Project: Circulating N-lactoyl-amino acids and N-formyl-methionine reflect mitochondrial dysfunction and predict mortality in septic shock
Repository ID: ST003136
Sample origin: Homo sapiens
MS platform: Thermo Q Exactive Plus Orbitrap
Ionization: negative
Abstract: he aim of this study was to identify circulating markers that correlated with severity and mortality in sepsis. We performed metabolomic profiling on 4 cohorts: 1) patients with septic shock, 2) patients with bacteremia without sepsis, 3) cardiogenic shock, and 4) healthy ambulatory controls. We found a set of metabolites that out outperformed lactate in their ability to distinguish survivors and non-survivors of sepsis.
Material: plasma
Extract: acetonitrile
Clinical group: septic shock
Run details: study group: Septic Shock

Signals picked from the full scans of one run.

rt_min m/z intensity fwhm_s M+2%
12.71 191.013 6.6e4 24 -
12.78 135.030 8.6e4 30 -
12.84 156.991 5.0e5 49 -
13.39 111.009 4.9e5 47 -
13.43 191.011 6.4e4 34 -
13.48 200.986 1.2e5 223 -
13.50 99.926 1.0e5 96 -
13.50 191.013 6.3e4 29 -
13.52 156.991 4.8e5 89 -
13.59 143.916 2.1e5 105 -
13.59 74.025 6.4e4 25 -
13.63 155.002 9.9e5 56 -
13.67 273.891 1.6e5 79 -
13.67 255.881 6.9e4 81 -
13.78 135.030 7.2e4 17 -
13.80 195.906 9.8e5 73 -
13.80 272.884 9.4e5 77 -
13.80 192.911 3.1e5 77 -
13.80 196.904 2.4e5 73 -
13.80 274.881 8.3e4 79 -
13.80 284.920 7.6e4 73 -
13.89 273.883 1.9e5 72 -
13.89 350.861 1.6e5 76 -
13.89 118.927 1.1e5 72 -
13.89 196.910 7.6e4 72 -
13.94 234.976 6.4e4 105 -
14.09 132.020 6.5e4 369 -
14.09 233.978 5.9e4 135 -
14.11 232.979 6.0e5 153 -
14.11 292.946 1.8e5 126 -
14.11 90.010 1.3e5 87 -
14.13 293.176 3.6e5 9 -
14.13 248.974 1.3e5 26 -
14.22 265.148 1.2e5 7 -
14.22 199.171 7.1e4 12 -
14.24 311.169 1.3e5 7 -
14.24 227.202 1.1e5 7 -
14.24 143.071 6.6e4 518 -
14.24 241.218 6.4e4 5 -
14.26 255.233 1.2e6 7 -
14.26 325.185 1.6e5 7 -
14.26 220.971 1.1e5 58 -
14.26 244.961 1.0e5 88 -
14.26 129.056 1.0e5 547 -
14.26 339.200 7.8e4 7 -
14.26 116.025 6.7e4 12 -
14.26 281.249 6.4e4 7 -
14.29 283.265 8.2e5 8 -
14.29 227.005 4.9e5 101 -
14.29 91.030 3.8e5 46 -
14.29 118.041 1.4e5 20 -
14.29 304.928 1.2e5 73 -
14.29 130.041 1.1e5 10 -
14.29 87.020 1.0e5 459 -
14.29 167.983 9.0e4 69 -
14.29 124.040 8.3e4 541 -
14.29 352.213 8.1e4 8 -
14.29 74.025 7.8e4 55 -
14.29 120.057 7.5e4 20 -
14.29 142.041 6.5e4 13 -
14.29 234.922 6.4e4 128 -
14.29 144.057 6.3e4 10 -
14.31 122.025 1.1e5 193 -
14.33 134.047 7.9e4 72 -
14.35 232.925 6.9e5 128 -
14.37 166.984 8.6e5 105 -
14.37 174.955 3.8e5 143 -
14.42 173.958 6.1e5 140 -
14.44 313.931 1.0e5 102 -
14.46 116.973 6.4e4 22 -
14.48 246.981 1.3e5 51 -
14.55 118.918 1.6e5 24 -
14.55 122.025 9.2e4 5 -
14.61 329.031 6.9e4 56 -
14.64 204.971 9.8e4 64 -
14.64 262.955 6.2e4 56 -
14.66 236.953 1.4e5 42 -
14.66 220.945 5.9e4 67 -
14.70 114.934 1.7e5 33 -
14.70 248.987 6.4e4 60 -
14.72 73.030 5.5e5 136 -
14.72 117.929 3.8e5 33 -
14.72 374.328 7.0e4 12 -
14.77 233.924 1.0e5 126 -
14.79 179.038 1.9e5 76 -
14.79 199.007 1.0e5 173 -
14.79 313.053 7.2e4 41 -
14.81 292.892 2.0e5 81 -
14.83 310.902 2.6e5 84 -
14.83 254.961 2.2e5 58 -
14.83 74.025 7.8e4 5 -
14.85 167.021 6.5e4 35 -
14.88 315.042 9.8e5 34 2
14.88 174.962 9.4e4 101 -
14.90 286.912 2.4e5 89 -
14.90 250.982 1.2e5 68 -
14.90 335.903 1.1e5 33 -
14.90 418.902 1.1e5 31 16
14.90 256.962 1.1e5 62 -
14.90 155.947 9.2e4 88 -
